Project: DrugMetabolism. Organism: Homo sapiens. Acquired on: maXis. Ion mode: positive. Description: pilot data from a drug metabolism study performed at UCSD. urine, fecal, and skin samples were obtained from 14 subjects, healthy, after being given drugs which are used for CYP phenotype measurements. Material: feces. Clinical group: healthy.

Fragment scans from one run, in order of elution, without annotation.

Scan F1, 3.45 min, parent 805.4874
msms = [(148.109,75),(169.059,72),(180.101,277),(209.126,134),(278.116,72),(295.086,75),(305.183,409),(306.190,151),(388.211,79),(455.234,66),(501.307,469),(502.307,245),(513.307,999),(514.311,330),(514.560,66),(515.314,107),(566.991,70),(597.364,85),(707.965,75),(771.868,83),(802.424,87),(805.479,200)]

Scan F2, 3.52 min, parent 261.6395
msms = [(127.108,413),(150.988,362),(183.100,431),(195.024,345),(195.087,517),(214.167,517),(221.080,276),(226.986,362),(240.122,396),(240.144,654),(241.125,689),(245.102,379),(249.125,482),(259.138,379),(260.098,999)]

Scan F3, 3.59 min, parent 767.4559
msms = [(200.090,68),(303.170,999),(304.173,90),(305.182,100),(332.187,211),(350.204,107),(375.184,64),(423.228,70),(458.279,68),(475.280,269),(476.283,113),(479.527,75),(525.312,58),(530.615,64),(539.520,58),(600.113,66),(610.174,66),(616.313,60),(623.362,81),(636.759,73),(749.442,102),(760.723,60)]

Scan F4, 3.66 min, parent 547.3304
msms = [(180.101,166),(255.148,203),(267.149,119),(314.176,89),(337.055,136),(337.104,92),(392.104,83),(422.242,633),(423.255,261),(431.244,94),(464.236,111),(477.053,80),(486.210,89),(489.225,80),(498.700,97),(505.259,80),(522.238,86),(526.289,100),(543.088,100),(545.307,94),(545.342,175),(547.325,999)]

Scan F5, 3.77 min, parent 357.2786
msms = [(93.064,90),(133.101,70),(135.111,100),(147.111,93),(158.155,93),(161.135,77),(162.128,110),(163.073,80),(165.070,77),(168.029,77),(181.122,97),(184.076,100),(189.163,120),(195.151,87),(207.139,180),(215.180,73),(230.193,83),(273.180,73),(283.094,83),(337.242,120),(355.268,186),(357.278,999)]

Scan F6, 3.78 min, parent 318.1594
msms = [(126.088,35),(135.834,61),(137.051,41),(137.110,43),(138.082,49),(149.121,43),(150.062,57),(162.090,49),(180.101,999),(181.105,118),(202.128,45),(206.049,74),(210.937,43),(220.023,41),(224.061,190),(242.069,272),(243.072,63),(257.270,55),(263.063,47),(272.084,51),(277.079,53),(313.106,47)]

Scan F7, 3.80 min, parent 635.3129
msms = [(107.044,111),(166.057,84),(243.069,78),(279.238,90),(293.178,78),(295.181,90),(315.095,81),(323.159,78),(349.122,141),(350.137,120),(353.135,78),(365.134,84),(367.154,202),(379.147,81),(391.147,81),(456.215,235),(507.297,108),(510.220,307),(511.227,153),(623.016,87),(633.381,180),(635.315,999)]

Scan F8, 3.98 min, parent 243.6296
msms = [(105.067,74),(131.971,150),(167.049,77),(173.100,97),(176.117,84),(191.101,94),(197.102,97),(198.143,67),(203.001,70),(205.112,140),(214.109,160),(215.034,57),(215.164,107),(222.097,200),(223.115,180),(230.109,160),(231.102,177),(232.122,999),(233.071,127),(233.126,77),(235.865,87),(241.124,338)]

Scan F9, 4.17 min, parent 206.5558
msms = [(75.949,65),(77.032,57),(105.029,999),(160.987,75),(166.981,83),(179.001,70),(195.042,239),(197.011,205),(204.053,112)]

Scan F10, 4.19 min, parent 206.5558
msms = [(105.029,999),(106.029,86),(120.077,71),(123.074,56),(160.982,59),(170.124,74),(186.040,101),(187.147,65),(195.047,205),(195.224,83),(197.016,56),(197.869,71),(198.010,101),(199.021,71),(204.052,302),(204.093,53)]

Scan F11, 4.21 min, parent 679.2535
msms = [(105.039,58),(155.094,77),(190.118,58),(263.234,106),(264.190,70),(337.102,723),(338.111,165),(365.136,999),(366.120,80),(366.159,99),(367.136,60),(369.276,73),(397.189,58),(399.258,87),(407.057,60),(429.049,65),(507.264,60),(521.156,63),(603.419,63),(619.040,60),(645.090,60),(656.788,65)]

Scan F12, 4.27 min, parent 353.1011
msms = [(105.048,73),(111.058,66),(123.000,36),(143.028,64),(179.031,118),(205.006,45),(233.079,999),(234.082,77),(236.848,66),(256.129,43),(262.154,73),(295.111,38),(295.166,39),(295.736,62),(327.076,47),(335.250,36),(349.313,38),(351.094,36),(351.120,43),(351.220,43),(351.250,47),(353.102,503)]

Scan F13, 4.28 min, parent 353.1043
msms = [(120.983,55),(139.033,46),(143.015,48),(149.055,42),(164.053,70),(229.077,41),(231.080,48),(233.080,999),(234.083,153),(235.111,61),(245.216,48),(246.134,48),(293.089,72),(297.132,68),(301.221,44),(306.161,46),(313.257,41),(338.252,61),(339.007,46),(351.114,44),(351.179,70),(351.217,90)]

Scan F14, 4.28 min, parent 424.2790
msms = [(137.093,142),(155.008,135),(161.119,101),(175.095,72),(189.129,63),(198.994,63),(252.270,252),(253.281,101),(270.277,120),(271.261,117),(280.077,107),(291.026,82),(319.135,82),(326.989,85),(337.112,85),(337.300,76),(347.122,76),(363.172,76),(373.267,91),(406.293,104),(409.124,72),(424.281,999)]

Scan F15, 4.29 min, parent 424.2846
msms = [(113.126,59),(210.912,56),(231.057,83),(249.171,93),(252.271,215),(253.264,66),(257.117,85),(257.220,103),(348.066,64),(350.208,59),(357.107,115),(358.292,68),(365.140,61),(381.242,107),(383.124,68),(406.261,90),(407.276,115),(410.192,88),(421.314,85),(421.739,61),(422.301,178),(424.283,999)]

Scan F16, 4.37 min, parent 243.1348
msms = [(161.146,47),(194.067,69),(226.177,54),(228.964,43),(233.071,39),(243.135,999)]

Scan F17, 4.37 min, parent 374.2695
msms = [(123.038,73),(163.072,54),(163.150,52),(220.982,46),(235.163,36),(237.102,39),(239.167,36),(242.052,41),(254.201,34),(265.220,41),(283.018,62),(297.985,52),(301.175,112),(302.179,52),(314.699,50),(328.120,45),(329.091,37),(334.005,46),(335.190,41),(352.709,52),(372.263,228),(374.271,999)]

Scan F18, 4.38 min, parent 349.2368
msms = [(95.080,35),(135.116,35),(219.231,29),(271.267,56),(274.099,56),(279.159,29),(291.097,30),(307.119,32),(308.997,48),(317.988,32),(349.236,999)]

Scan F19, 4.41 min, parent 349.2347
msms = [(83.081,66),(133.086,53),(152.013,66),(241.199,103),(263.077,55),(265.156,55),(283.183,97),(288.911,60),(299.898,66),(313.251,71),(315.202,58),(347.252,71),(349.234,999)]

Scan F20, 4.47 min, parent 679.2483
msms = [(180.139,23),(337.105,999),(338.108,232),(338.305,25),(339.111,51),(365.134,488),(366.139,107),(367.140,37),(555.848,20)]

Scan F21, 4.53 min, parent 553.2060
msms = [(106.048,42),(177.113,58),(277.097,42),(310.661,41),(333.092,78),(353.882,77),(363.195,49),(388.304,58),(414.263,44),(431.179,62),(461.522,41),(525.287,55),(532.315,42),(535.348,41),(535.404,49),(537.390,48),(550.179,42),(550.379,41),(551.336,128),(551.389,46),(551.659,145),(553.209,999)]

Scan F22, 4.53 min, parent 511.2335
msms = [(87.044,67),(127.108,59),(144.107,53),(198.139,61),(237.140,65),(307.167,57),(322.248,53),(354.205,49),(359.196,71),(381.010,49),(393.204,136),(399.118,61),(416.301,53),(425.083,57),(447.304,55),(451.215,100),(452.230,57),(500.760,71),(508.319,59),(509.249,57),(509.320,157),(511.239,999)]

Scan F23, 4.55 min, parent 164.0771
msms = [(81.026,45),(105.030,999),(106.034,104),(164.076,535)]

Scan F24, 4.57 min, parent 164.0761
msms = [(79.047,36),(91.048,25),(105.029,999),(106.032,165),(124.088,26),(150.949,38),(164.076,416)]

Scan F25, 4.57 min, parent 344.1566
msms = [(105.029,114),(163.073,999),(164.076,111)]

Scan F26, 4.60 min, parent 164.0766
msms = [(77.034,21),(105.029,999),(106.034,104),(119.076,39),(164.075,288)]

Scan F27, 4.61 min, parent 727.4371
msms = [(87.039,21),(89.055,34),(121.061,17),(131.065,16),(133.082,27),(165.089,18),(177.108,32),(221.137,21),(243.152,32),(247.202,17),(291.234,45),(382.104,16),(383.112,17),(397.239,15),(407.204,16),(692.385,21),(716.953,17),(724.272,18),(724.428,16),(724.954,191),(725.463,56),(727.434,999)]

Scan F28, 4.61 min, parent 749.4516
msms = [(89.054,35),(131.068,21),(133.082,25),(144.072,15),(166.091,15),(177.109,37),(188.096,19),(210.116,25),(215.140,15),(219.123,21),(220.130,16),(291.227,25),(323.168,19),(365.138,33),(404.276,16),(589.325,19),(707.300,38),(738.947,22),(746.441,36),(746.966,156),(747.475,145),(749.448,999)]

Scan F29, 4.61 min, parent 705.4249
msms = [(365.136,999),(366.139,187),(705.420,107)]

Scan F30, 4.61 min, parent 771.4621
msms = [(133.083,59),(155.097,28),(165.090,29),(177.114,56),(188.096,25),(189.048,26),(243.142,31),(273.209,26),(276.152,45),(334.195,25),(343.214,36),(365.143,58),(431.266,33),(451.233,24),(551.302,25),(595.363,28),(739.475,29),(745.422,34),(768.464,40),(768.989,72),(769.485,104),(771.460,999)]

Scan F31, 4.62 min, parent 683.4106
msms = [(89.055,15),(133.083,34),(165.088,15),(177.109,31),(178.113,13),(221.135,33),(243.154,22),(254.138,13),(265.162,20),(337.106,32),(338.106,47),(339.106,17),(365.136,90),(366.140,97),(367.142,20),(672.414,16),(673.420,17),(680.355,24),(680.396,25),(680.930,127),(681.431,85),(683.410,999)]

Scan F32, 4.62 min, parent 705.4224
msms = [(365.137,999),(366.139,205),(702.947,32),(703.449,34),(705.421,460)]

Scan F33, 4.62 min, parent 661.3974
msms = [(87.041,18),(89.055,21),(121.060,13),(133.083,52),(155.098,19),(165.090,12),(166.088,18),(177.110,29),(243.152,24),(247.204,27),(331.697,14),(337.205,14),(365.135,281),(366.135,35),(407.204,12),(451.236,19),(539.679,16),(595.333,12),(658.384,23),(658.918,97),(659.424,57),(661.394,999)]

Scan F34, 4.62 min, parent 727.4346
msms = [(102.063,18),(133.084,28),(166.075,18),(177.110,48),(190.123,17),(199.120,26),(210.116,20),(291.220,24),(291.231,29),(339.173,16),(365.131,20),(511.599,17),(515.592,17),(559.247,16),(658.030,20),(694.429,32),(694.911,16),(716.948,36),(724.434,67),(724.957,93),(725.460,115),(727.433,999)]

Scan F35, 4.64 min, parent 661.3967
msms = [(87.040,15),(89.059,17),(131.065,14),(133.086,59),(175.089,13),(177.111,31),(199.123,18),(221.141,19),(243.148,21),(265.165,16),(287.685,15),(289.187,17),(291.232,36),(321.243,22),(355.744,13),(365.136,64),(366.135,31),(650.906,15),(658.383,34),(658.921,107),(659.419,94),(661.396,999)]

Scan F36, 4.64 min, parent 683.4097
msms = [(89.054,31),(133.084,37),(155.098,17),(177.110,25),(247.205,35),(265.164,16),(283.170,15),(291.230,36),(337.105,36),(338.107,32),(365.139,22),(366.142,73),(367.135,32),(377.737,15),(508.332,16),(606.049,15),(672.405,37),(672.942,15),(680.323,18),(680.932,98),(681.434,38),(683.407,999)]

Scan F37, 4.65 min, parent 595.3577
msms = [(89.058,30),(121.064,25),(133.082,43),(178.155,18),(189.111,24),(199.120,36),(221.134,23),(244.168,16),(254.129,17),(265.162,26),(289.191,15),(299.136,37),(311.206,18),(521.797,18),(584.356,31),(585.880,23),(589.016,19),(592.363,41),(592.401,22),(592.882,73),(593.367,95),(595.356,999)]

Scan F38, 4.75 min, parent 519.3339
msms = [(133.082,23),(177.111,22),(517.371,999),(519.331,497)]

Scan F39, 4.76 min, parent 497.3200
msms = [(85.096,27),(89.054,75),(99.113,12),(113.129,16),(133.081,45),(155.095,14),(177.109,68),(195.122,13),(221.137,36),(239.152,13),(327.199,17),(327.287,13),(395.223,18),(449.260,13),(481.320,14),(486.322,12),(494.313,33),(494.809,19),(494.832,15),(495.308,24),(495.386,18),(497.320,999)]

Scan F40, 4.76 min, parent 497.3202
msms = [(85.096,26),(89.055,37),(99.111,11),(113.127,9),(124.079,13),(127.144,9),(133.082,56),(134.083,10),(166.088,9),(177.111,34),(188.101,10),(221.134,14),(254.149,9),(395.734,12),(486.332,9),(486.828,9),(494.311,29),(494.817,15),(495.317,15),(495.349,16),(495.395,13),(497.319,999)]

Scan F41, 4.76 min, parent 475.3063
msms = [(133.084,28),(144.073,20),(464.321,20),(473.345,999),(475.306,690)]

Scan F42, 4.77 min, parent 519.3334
msms = [(89.053,23),(133.081,21),(516.323,24),(517.372,999),(519.333,653)]

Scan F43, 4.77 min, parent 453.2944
msms = [(89.054,71),(90.060,17),(99.111,13),(113.130,21),(133.083,40),(146.094,15),(155.100,18),(177.111,55),(193.194,9),(221.141,20),(251.083,9),(277.185,9),(283.177,17),(337.185,9),(397.282,10),(419.334,12),(450.290,22),(450.788,18),(451.261,11),(451.312,25),(451.377,9),(453.293,999)]

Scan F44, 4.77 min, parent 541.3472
msms = [(89.055,24),(120.071,8),(133.083,50),(166.086,15),(177.109,28),(215.164,8),(295.225,8),(371.220,20),(475.298,13),(475.809,13),(485.303,9),(510.192,9),(520.480,10),(527.107,10),(530.352,9),(530.844,18),(538.335,30),(538.839,12),(538.869,18),(539.380,17),(539.413,17),(541.345,999)]

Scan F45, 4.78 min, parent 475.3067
msms = [(133.082,33),(177.110,23),(464.315,18),(472.297,29),(472.806,18),(473.345,835),(475.306,999)]

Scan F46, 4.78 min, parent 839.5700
msms = [(316.295,5),(835.617,15),(836.622,6),(837.557,5),(839.569,999)]

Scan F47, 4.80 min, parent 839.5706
msms = [(835.617,14),(836.613,9),(839.569,999)]

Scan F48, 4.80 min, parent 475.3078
msms = [(85.096,16),(89.055,13),(133.082,23),(154.081,8),(155.095,13),(177.109,19),(254.140,7),(373.218,12),(472.298,29),(472.800,20),(473.347,309),(475.307,999)]

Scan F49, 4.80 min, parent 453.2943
msms = [(85.097,13),(87.040,5),(89.054,42),(133.083,65),(134.090,7),(137.080,5),(155.097,5),(175.094,5),(177.110,34),(199.127,11),(203.180,5),(221.142,11),(315.155,5),(436.321,5),(446.293,5),(450.286,9),(450.785,17),(451.219,9),(451.307,9),(451.369,9),(451.793,10),(453.293,999)]

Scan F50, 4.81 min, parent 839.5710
msms = [(835.625,18),(839.570,999)]

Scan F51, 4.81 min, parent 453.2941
msms = [(85.096,7),(89.054,33),(99.113,7),(102.061,13),(113.127,6),(124.077,13),(133.084,40),(144.074,6),(155.094,10),(177.111,23),(188.102,6),(232.123,8),(265.164,11),(351.199,6),(362.222,9),(431.683,6),(442.301,15),(450.275,10),(450.796,22),(451.138,5),(451.257,7),(453.294,999)]

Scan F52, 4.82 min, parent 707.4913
msms = [(707.491,999)]

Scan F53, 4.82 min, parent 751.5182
msms = [(751.517,999)]

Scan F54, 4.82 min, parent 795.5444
msms = [(795.544,999),(795.651,5)]

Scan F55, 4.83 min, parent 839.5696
msms = [(89.054,8),(707.492,6),(835.611,15),(837.538,6),(839.570,999)]

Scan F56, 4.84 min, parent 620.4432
msms = [(331.955,15),(393.975,19),(477.986,25),(540.005,53),(558.015,33),(620.444,999)]

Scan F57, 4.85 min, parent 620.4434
msms = [(455.987,16),(475.999,17),(477.988,18),(540.005,62),(558.014,19),(620.443,999)]

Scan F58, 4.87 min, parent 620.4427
msms = [(321.241,84),(540.006,44),(558.012,17),(620.443,999)]

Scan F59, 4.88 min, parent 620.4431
msms = [(321.240,184),(322.241,44),(393.969,15),(477.987,25),(540.007,67),(558.017,19),(620.443,999)]

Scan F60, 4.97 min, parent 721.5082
msms = [(89.054,11),(119.066,10),(261.105,9),(285.068,10),(315.182,9),(329.253,8),(355.278,13),(356.232,11),(358.293,10),(365.133,15),(369.283,8),(385.167,14),(387.165,10),(391.095,9),(482.831,14),(622.929,9),(660.289,10),(718.554,9),(719.467,17),(719.519,19),(719.968,9),(721.509,999)]
